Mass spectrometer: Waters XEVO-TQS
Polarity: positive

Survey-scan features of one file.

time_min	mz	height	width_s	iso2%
0.95	759.531	1.8e7	22	-
1.00	514.442	1.3e8	376	-
1.00	514.313	1.3e8	376	-
1.00	514.250	1.3e8	380	-
1.00	361.130	1.3e8	237	-
1.00	360.682	1.3e8	237	-
1.00	359.786	1.3e8	240	-
1.00	514.826	1.3e8	95	-
1.00	485.956	1.3e8	95	-
1.00	514.890	1.1e8	95	-
1.00	515.402	1.1e8	95	-
1.00	485.892	1.0e8	95	-
1.00	459.263	1.0e8	95	-
1.00	515.466	1.0e8	95	-
1.00	515.338	1.0e8	95	-
1.00	515.018	1.0e8	95	-
1.00	515.274	1.0e8	95	-
1.00	515.594	9.9e7	95	-
1.00	459.327	9.8e7	95	-
1.00	515.530	9.7e7	95	-
1.00	459.135	9.7e7	95	-
1.00	515.146	9.7e7	95	-
1.00	458.943	9.2e7	95	-
1.00	515.722	6.9e7	95	-
1.00	487.237	6.6e7	95	-
1.00	487.301	6.5e7	95	-
1.00	486.917	6.2e7	95	-
1.00	487.173	6.0e7	95	-
1.00	487.109	5.8e7	95	-
1.00	487.621	4.7e7	95	-
1.00	515.914	3.2e7	95	-
1.00	516.042	2.4e7	95	-
1.00	516.106	2.4e7	95	-
1.00	516.362	2.3e7	95	-
1.00	516.298	2.2e7	95	-
1.00	570.387	2.2e7	92	-
1.00	516.490	2.1e7	95	-
1.00	516.426	2.1e7	95	-
1.00	570.579	2.0e7	89	-
1.00	570.515	2.0e7	92	-
1.00	516.554	2.0e7	95	-
1.00	570.451	1.9e7	92	-
1.00	460.031	1.9e7	92	-
1.00	570.259	1.9e7	95	-
1.00	487.941	1.8e7	89	-
1.05	486.404	1.3e8	95	-
1.05	486.340	1.3e8	95	-
1.05	458.559	1.3e8	101	-
1.05	458.495	1.3e8	234	-
1.05	458.431	1.3e8	101	-
1.05	514.569	1.3e8	104	-
1.05	514.506	1.3e8	370	-
1.05	514.121	1.3e8	237	-
1.05	514.057	1.3e8	104	-
1.05	458.367	1.3e8	234	-
1.05	458.303	1.3e8	234	-
1.05	458.239	1.3e8	234	-
1.05	458.175	1.3e8	234	-
1.05	458.111	1.3e8	234	-
1.05	458.047	1.3e8	101	-
1.05	457.983	1.3e8	101	-
1.05	514.185	1.3e8	373	-
1.05	486.468	1.3e8	95	-
1.05	486.532	1.3e8	95	-
1.05	486.596	1.3e8	95	-
1.05	486.661	1.1e8	95	-
1.05	458.815	1.1e8	95	-
1.05	459.199	9.7e7	95	-
1.05	486.724	9.4e7	95	-
1.05	459.007	9.0e7	95	-
1.05	458.879	9.0e7	95	-
1.05	515.658	8.1e7	95	-
1.05	485.828	7.5e7	95	-
1.05	486.789	7.1e7	92	-
1.05	459.647	7.0e7	95	-
1.05	486.853	6.5e7	92	-
1.05	486.981	5.5e7	95	-
1.05	202.110	5.2e7	9	-
1.05	202.366	5.1e7	9	-
1.05	202.238	5.0e7	9	-
1.05	202.046	4.8e7	9	-
1.05	202.302	4.8e7	19	-
1.05	202.174	4.7e7	19	-
1.05	201.982	4.7e7	9	-
1.05	201.918	4.1e7	9	-
1.05	201.854	3.9e7	9	-
1.05	202.430	3.8e7	13	-
1.05	201.790	3.5e7	9	-
1.05	459.839	3.0e7	92	-
1.05	201.726	2.8e7	19	-
1.05	202.494	2.4e7	19	-
1.05	515.978	2.3e7	98	-
1.05	516.170	2.1e7	95	-
1.05	459.967	2.0e7	89	-
1.11	333.027	1.3e8	234	-
1.11	333.091	1.3e8	237	-
1.11	333.155	1.3e8	237	-
1.11	333.219	1.3e8	237	-
1.11	333.283	1.3e8	237	-
1.11	333.347	1.3e8	237	-
1.11	333.411	1.3e8	237	-
1.11	333.539	1.3e8	234	-
1.11	333.603	1.3e8	234	-
1.11	333.475	1.3e8	234	-
1.11	332.963	1.3e8	237	-
1.11	361.450	1.3e8	237	-
1.11	361.386	1.3e8	237	-
1.11	361.322	1.3e8	237	-
1.11	361.258	1.3e8	237	-
1.11	361.194	1.3e8	237	-
1.11	361.066	1.3e8	237	-
1.11	361.002	1.3e8	237	-
1.11	360.938	1.3e8	237	-
1.11	360.874	1.3e8	237	-
1.11	360.810	1.3e8	237	-
1.11	360.746	1.3e8	237	-
1.11	361.514	1.3e8	237	-
1.11	359.722	1.3e8	237	-
1.11	361.578	1.3e8	234	-
1.11	361.642	1.3e8	231	-
1.11	332.707	1.3e8	237	-
1.11	332.771	1.3e8	234	-
1.11	332.835	1.3e8	234	-
1.11	332.899	1.3e8	234	-
1.11	361.770	9.3e7	95	-
1.11	362.346	6.8e7	98	-
1.11	362.154	6.8e7	95	-
1.11	362.666	3.2e7	92	-
1.16	333.667	1.3e8	231	-
1.16	458.623	1.3e8	98	-
1.21	458.687	1.3e8	98	-
1.21	304.668	3.7e7	218	-
1.21	305.052	2.9e7	225	-
1.21	304.732	2.8e7	218	-
1.27	388.080	2.6e7	95	-
1.27	240.266	2.5e7	95	-
1.27	240.330	2.3e7	95	-
1.27	169.907	2.3e7	13	-
1.27	169.843	2.2e7	13	-
1.27	170.099	2.1e7	13	-
1.27	170.291	2.1e7	16	-
1.27	170.227	2.0e7	16	-
1.27	169.971	2.0e7	16	-
1.27	362.730	1.9e7	92	-
1.27	170.035	1.9e7	13	-
1.27	460.415	1.8e7	92	-
1.32	514.634	1.3e8	101	-
1.37	334.307	7.5e7	202	-
1.42	333.731	1.2e8	206	-
1.42	304.028	1.1e8	228	-
1.42	459.583	8.2e7	95	-
1.42	334.564	7.0e7	206	-
1.42	239.946	2.2e7	95	-
1.48	513.929	1.3e8	98	-
1.48	513.993	1.3e8	104	-
1.48	458.751	1.3e8	95	-
1.48	361.962	6.6e7	95	-
1.48	487.493	5.8e7	95	-
1.48	240.202	2.5e7	190	-
1.48	240.074	2.3e7	221	-
1.53	457.919	1.3e8	98	-
1.53	486.212	1.3e8	95	-
1.53	486.084	1.3e8	95	-
1.53	457.855	1.3e8	95	-
1.53	361.706	1.3e8	231	-
1.53	486.148	1.3e8	95	-
1.53	486.020	1.3e8	95	-
1.53	304.156	1.2e8	221	-
1.53	457.791	1.0e8	95	-
1.53	459.391	9.8e7	95	-
1.53	459.455	9.5e7	95	-
1.53	459.071	8.8e7	95	-
1.53	303.836	8.4e7	225	-
1.53	459.519	8.2e7	95	-
1.53	361.834	7.6e7	98	-
1.53	361.898	6.5e7	95	-
1.53	487.365	6.3e7	95	-
1.53	362.410	6.1e7	98	-
1.53	487.557	5.2e7	95	-
1.58	486.276	1.3e8	95	-
1.58	304.220	1.2e8	221	-
1.58	304.092	1.1e8	228	-
1.58	487.429	6.1e7	95	-
1.58	305.308	3.1e7	225	-
1.58	304.988	2.9e7	225	-
1.58	388.464	2.9e7	95	-
1.58	388.400	2.6e7	225	-
1.58	304.796	2.5e7	225	-
1.58	305.500	2.5e7	218	-
1.58	388.016	2.5e7	98	-
1.58	516.234	2.1e7	95	-
1.58	239.818	1.8e7	184	-
1.63	514.634	1.3e8	101	-
1.63	304.284	1.2e8	228	-
1.63	304.348	1.2e8	221	-
1.63	303.964	1.1e8	228	-
1.63	304.476	1.0e8	221	-
1.63	334.371	7.7e7	92	-
1.63	513.801	7.7e7	95	-
1.63	334.435	7.6e7	206	-
1.63	362.282	6.6e7	98	-
1.63	362.026	6.3e7	98	-
1.63	362.474	5.9e7	95	-
1.63	305.180	3.2e7	218	-
1.63	305.372	3.0e7	225	-
1.63	305.116	3.0e7	225	-
1.63	240.138	2.2e7	209	-
1.63	240.010	2.2e7	225	-
1.63	388.592	2.0e7	95	-
1.69	513.865	1.3e8	98	-
1.69	515.210	9.7e7	95	-
1.69	333.795	9.5e7	202	-
1.69	333.859	8.1e7	89	-
1.69	334.243	7.5e7	92	-
1.69	334.179	7.5e7	221	-
1.69	334.115	7.3e7	221	-
1.69	334.051	7.0e7	221	-
1.69	333.987	6.7e7	206	-
1.69	334.499	6.7e7	95	-
1.69	362.218	6.5e7	98	-
1.69	362.090	6.5e7	228	-
1.69	304.924	2.8e7	218	-
1.69	240.394	2.4e7	202	-
1.69	387.888	2.1e7	95	-
1.74	304.412	1.2e8	221	-
1.74	359.658	1.1e8	92	-
1.74	303.900	9.5e7	221	-
1.74	304.540	8.4e7	228	-
1.74	303.772	6.9e7	218	-
1.74	304.604	6.1e7	218	-
1.74	305.244	3.1e7	225	-
1.74	304.860	2.7e7	218	-
1.74	388.336	2.7e7	98	-
1.74	388.528	2.4e7	95	-
1.74	239.882	2.0e7	190	-
1.74	305.564	2.0e7	218	-
1.79	457.983	1.3e8	101	-
1.79	362.538	5.5e7	95	-
1.79	359.594	2.0e7	92	-
1.79	460.287	1.8e7	92	-
1.85	362.602	4.3e7	95	-
1.90	331.683	1.3e8	234	-
1.90	331.619	7.5e7	85	-
1.90	388.208	2.7e7	98	-
1.90	387.824	1.8e7	95	-
1.95	240.458	2.0e7	92	-
2.00	303.708	4.3e7	218	-
2.06	458.047	1.3e8	101	-
2.64	361.578	1.3e8	234	-
2.69	333.603	1.3e8	234	-
2.69	757.867	2.5e7	82	-
2.69	757.675	2.1e7	101	-
2.69	758.443	2.0e7	85	-
2.69	759.147	1.8e7	79	-
2.69	758.763	1.8e7	101	-
2.74	458.239	1.3e8	234	-
2.74	458.367	1.3e8	234	-
2.74	487.685	2.7e7	127	-
2.79	458.431	1.3e8	133	-
2.85	458.175	1.3e8	234	-
2.90	458.495	1.3e8	234	-
2.90	514.506	1.3e8	370	-
2.90	514.377	1.3e8	376	-
2.90	514.313	1.3e8	376	-
2.90	458.303	1.3e8	234	-
2.90	305.436	2.8e7	218	-
2.95	359.722	1.3e8	237	-
2.95	361.642	1.3e8	231	-
3.16	514.377	1.3e8	376	-
3.16	359.722	1.3e8	237	-
3.32	139.689	3.4e7	41	-
3.37	140.009	4.5e7	44	-
3.37	139.881	4.2e7	44	-
3.37	140.073	4.2e7	44	-
3.37	140.137	4.1e7	44	-
3.37	140.201	4.0e7	44	-
3.37	139.945	3.9e7	41	-
3.37	139.817	3.9e7	44	-
3.37	139.753	3.5e7	41	-
3.37	140.265	3.1e7	41	-
3.37	139.625	2.9e7	44	-
3.37	139.561	2.4e7	44	-
3.37	140.329	2.0e7	32	-
3.48	139.113	8.5e7	16	-
3.48	138.921	8.1e7	13	-
3.59	359.722	1.3e8	237	-
3.59	757.931	2.5e7	98	-
3.59	758.059	2.4e7	82	-
3.59	757.739	2.4e7	108	-
3.59	757.803	2.4e7	82	-
3.59	757.995	2.2e7	108	-
3.59	757.611	2.2e7	111	-
3.59	758.187	2.2e7	101	-
3.59	759.851	2.1e7	73	-
3.59	758.123	2.1e7	104	-
3.59	758.251	2.1e7	76	-
3.59	759.019	2.0e7	82	-
3.59	757.483	2.0e7	73	-
3.59	758.315	2.0e7	98	-
3.59	757.547	1.9e7	108	-
3.59	758.571	1.9e7	82	-
3.59	758.379	1.9e7	98	-
3.59	758.635	1.8e7	82	-
3.59	758.827	1.8e7	76	-
3.59	758.891	1.8e7	82	-
3.64	534.157	1.9e7	28	-
3.64	760.171	1.8e7	73	-
3.69	361.642	1.3e8	231	-
4.27	334.628	6.7e7	13	-
4.27	334.756	6.0e7	13	-
4.27	334.820	5.7e7	19	-
4.27	334.692	5.6e7	13	-
4.27	178.806	2.0e7	13	-
4.38	361.578	1.3e8	234	-
4.38	139.881	4.4e7	38	-
4.38	140.265	3.2e7	38	-
4.43	140.137	4.0e7	38	-
4.43	139.753	3.8e7	38	-
4.43	139.689	3.8e7	38	-
4.43	139.625	3.4e7	38	-
4.43	180.727	1.8e7	41	-
4.48	140.073	4.7e7	25	-
4.48	139.817	3.9e7	38	-
4.48	181.047	2.2e7	41	-
4.48	180.983	2.2e7	41	-
4.48	181.111	2.1e7	41	-
4.48	180.855	1.9e7	41	-
4.53	139.945	4.3e7	38	-
4.53	140.201	3.9e7	38	-
4.53	139.561	2.3e7	35	-
4.53	180.791	2.0e7	38	-
4.53	181.239	2.0e7	38	-
4.53	140.329	2.0e7	38	-
4.53	180.919	1.9e7	38	-
4.53	181.175	1.8e7	41	-
4.59	140.009	4.2e7	38	-
4.64	118.177	1.8e7	19	-
4.80	268.434	1.3e8	28	-
4.80	268.498	1.3e8	35	-
4.80	514.890	1.3e8	35	-
4.80	514.826	1.3e8	35	-
4.80	514.762	1.3e8	38	-
4.80	514.698	1.3e8	165	-
4.80	514.634	1.3e8	250	-
4.80	514.569	1.3e8	266	-
4.80	514.506	1.3e8	370	-
4.80	514.442	1.3e8	376	-
4.80	514.377	1.3e8	376	-
4.80	514.313	1.3e8	376	-
4.80	268.562	1.3e8	41	-
4.80	514.954	1.3e8	32	-
4.80	760.363	1.3e8	22	-
4.80	515.018	1.3e8	32	-
4.80	515.082	1.3e8	28	-
4.80	515.146	1.3e8	32	-
4.80	515.210	1.3e8	28	-
4.80	515.274	1.3e8	28	-
4.80	515.338	1.3e8	25	-
4.80	515.402	1.3e8	25	-
4.80	270.034	1.3e8	16	-
4.80	269.970	1.3e8	16	-
4.80	269.906	1.3e8	16	-
4.80	350.567	1.3e8	16	-
4.80	270.098	1.3e8	16	-
4.80	269.842	1.3e8	16	-
4.80	269.586	1.3e8	16	-
4.80	187.385	1.3e8	16	-
4.80	269.714	1.3e8	16	-
4.80	269.778	1.2e8	16	-
4.80	350.503	1.2e8	16	-
4.80	269.650	1.1e8	16	-
4.80	270.226	1.1e8	16	-
4.80	350.439	9.3e7	16	-
4.80	104.540	8.3e7	19	-
4.80	351.336	6.8e7	16	-
4.80	186.425	6.3e7	16	-
4.80	187.449	6.3e7	16	-
4.85	843.443	1.3e8	16	-
4.85	843.379	1.3e8	16	-
4.85	843.315	1.3e8	16	-
4.85	843.251	1.3e8	16	-
4.85	843.507	1.3e8	16	-
4.85	350.952	1.3e8	16	-
4.85	351.080	1.3e8	16	-
4.85	843.187	1.3e8	16	-
4.85	843.123	1.3e8	16	-
4.85	842.227	1.3e8	19	-
4.85	350.695	1.3e8	16	-
4.85	433.402	1.3e8	16	-
4.85	432.314	1.3e8	19	-
4.85	350.760	1.3e8	16	-
4.85	350.824	1.3e8	16	-
4.85	350.888	1.3e8	16	-
4.85	351.016	1.3e8	16	-
4.85	760.171	1.3e8	19	-
4.85	515.978	1.3e8	19	-
4.85	760.235	1.3e8	25	-
4.85	843.571	1.3e8	16	-
4.85	843.635	1.3e8	16	-
4.85	843.699	1.3e8	16	-
